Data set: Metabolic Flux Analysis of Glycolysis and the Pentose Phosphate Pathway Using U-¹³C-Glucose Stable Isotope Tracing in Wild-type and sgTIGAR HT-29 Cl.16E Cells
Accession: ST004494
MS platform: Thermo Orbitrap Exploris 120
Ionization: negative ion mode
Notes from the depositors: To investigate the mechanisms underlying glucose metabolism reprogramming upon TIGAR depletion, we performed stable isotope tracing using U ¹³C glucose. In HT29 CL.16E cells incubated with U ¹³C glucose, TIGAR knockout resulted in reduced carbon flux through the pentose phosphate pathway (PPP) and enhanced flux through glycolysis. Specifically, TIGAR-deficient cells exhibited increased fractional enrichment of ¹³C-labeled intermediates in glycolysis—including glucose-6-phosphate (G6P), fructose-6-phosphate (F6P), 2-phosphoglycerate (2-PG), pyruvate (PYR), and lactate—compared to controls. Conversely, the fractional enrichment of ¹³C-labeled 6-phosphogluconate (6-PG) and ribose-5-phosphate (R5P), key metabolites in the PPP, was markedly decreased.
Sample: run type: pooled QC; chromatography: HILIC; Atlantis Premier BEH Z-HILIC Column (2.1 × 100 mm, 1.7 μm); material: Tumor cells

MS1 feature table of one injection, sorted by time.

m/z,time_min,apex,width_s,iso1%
1014.5306,4.24,1.7e6,9,-
509.0216,4.24,1.6e6,15,-
291.0074,4.24,1.4e6,14,-
800.0494,4.24,1.4e6,8,-
850.0235,4.24,1.3e6,4,-
862.0043,4.24,6.3e5,2,-
305.0130,4.25,1.9e6,10,-
882.0521,4.25,9.7e5,9,-
117.2579,4.25,6.9e5,2,-
178.7609,4.25,5.0e5,4,-
904.0088,4.25,1.5e6,11,-
198.9755,4.25,8.6e5,5,-
675.0230,4.25,5.2e5,1,-
633.0697,4.26,1.7e6,6,-
701.0727,4.26,7.9e5,1,-
551.0604,4.27,1.9e6,6,-
223.0270,4.27,1.2e6,4,-
137.7590,4.27,7.6e5,8,-
117.2581,4.27,6.0e5,6,-
387.0518,4.27,5.4e5,2,-
607.1657,4.27,7.6e5,2,-
97.7838,4.27,5.6e5,10,-
82.0035,4.27,4.7e5,3,-
416.0530,4.27,4.5e5,1,-
387.0047,4.28,9.5e5,2,-
203.0741,4.28,5.3e5,6,-
973.5294,4.28,1.6e6,4,-
1031.0232,4.28,8.8e5,2,-
263.0124,4.28,6.8e5,10,-
740.0028,4.30,1.1e6,5,-
650.0123,4.30,8.4e5,2,-
88.6722,4.30,5.7e5,4,-
223.0126,4.30,1.1e6,2,-
682.0339,4.30,7.2e5,3,-
764.0370,4.31,8.3e5,2,-
436.0247,4.31,8.3e5,2,-
354.0215,4.31,6.3e5,2,-
961.0147,4.31,5.5e5,2,-
97.6723,4.31,1.4e6,3,-
600.0310,4.31,1.2e6,2,-
190.0155,4.31,1.2e6,2,-
108.0125,4.31,1.1e6,1,-
518.0276,4.31,9.1e5,2,-
305.0392,4.31,8.0e5,5,-
985.5109,4.31,6.2e5,3,-
178.7610,4.31,4.3e5,2,-
862.0038,4.32,1.1e6,5,-
809.0224,4.32,8.4e5,2,-
76.2561,4.32,5.4e5,2,-
118.9695,4.32,5.3e5,4,-
636.0095,4.32,4.7e5,5,-
822.0061,4.33,1.1e6,11,-
580.0591,4.33,5.1e5,2,-
895.0180,4.33,8.5e5,8,-
223.0272,4.34,8.9e5,4,-
387.0040,4.34,7.0e5,3,-
305.0141,4.34,1.3e6,3,27
977.0217,4.34,5.9e5,2,-
568.0093,4.34,4.7e5,4,-
933.0292,4.35,8.9e5,2,-
447.0348,4.35,8.8e5,4,-
780.0007,4.35,8.2e5,4,-
283.0285,4.35,6.5e5,12,-
82.0035,4.35,3.7e5,3,-
241.0929,4.35,8.2e5,3,-
223.0122,4.35,7.4e5,5,-
823.0075,4.35,6.0e5,4,-
447.0665,4.35,5.4e5,4,-
345.0154,4.36,1.3e6,10,-
1026.5118,4.36,6.9e5,4,-
99.0063,4.36,5.8e5,5,-
607.1834,4.36,5.5e5,2,-
492.9903,4.36,1.7e6,8,-
944.0069,4.36,1.2e6,5,66
591.0246,4.36,9.8e5,12,-
611.0726,4.36,6.6e5,2,-
365.0316,4.36,6.4e5,2,-
364.9788,4.36,4.4e5,3,-
741.0045,4.36,4.3e5,4,-
854.9991,4.36,4.2e5,4,-
528.9845,4.36,3.1e5,4,-
410.9872,4.37,1.6e6,8,-
813.0153,4.37,1.2e6,19,-
427.0186,4.37,1.2e6,10,-
485.0033,4.37,1.3e6,8,-
1026.0098,4.37,8.7e5,8,-
996.9889,4.37,4.7e5,2,-
119.0543,4.37,4.0e5,4,-
673.0277,4.37,3.4e5,2,-
656.0570,4.37,1.1e6,6,-
410.0479,4.37,1.0e6,6,-
423.1119,4.38,9.8e5,2,-
403.0000,4.38,9.2e5,8,-
390.0005,4.38,6.2e5,6,-
985.5101,4.38,6.0e5,3,-
223.0145,4.38,3.5e5,4,-
659.0014,4.38,3.2e5,5,-
832.9833,4.38,6.6e5,7,-
328.9845,4.38,4.6e5,5,-
915.4880,4.38,3.6e5,1,-
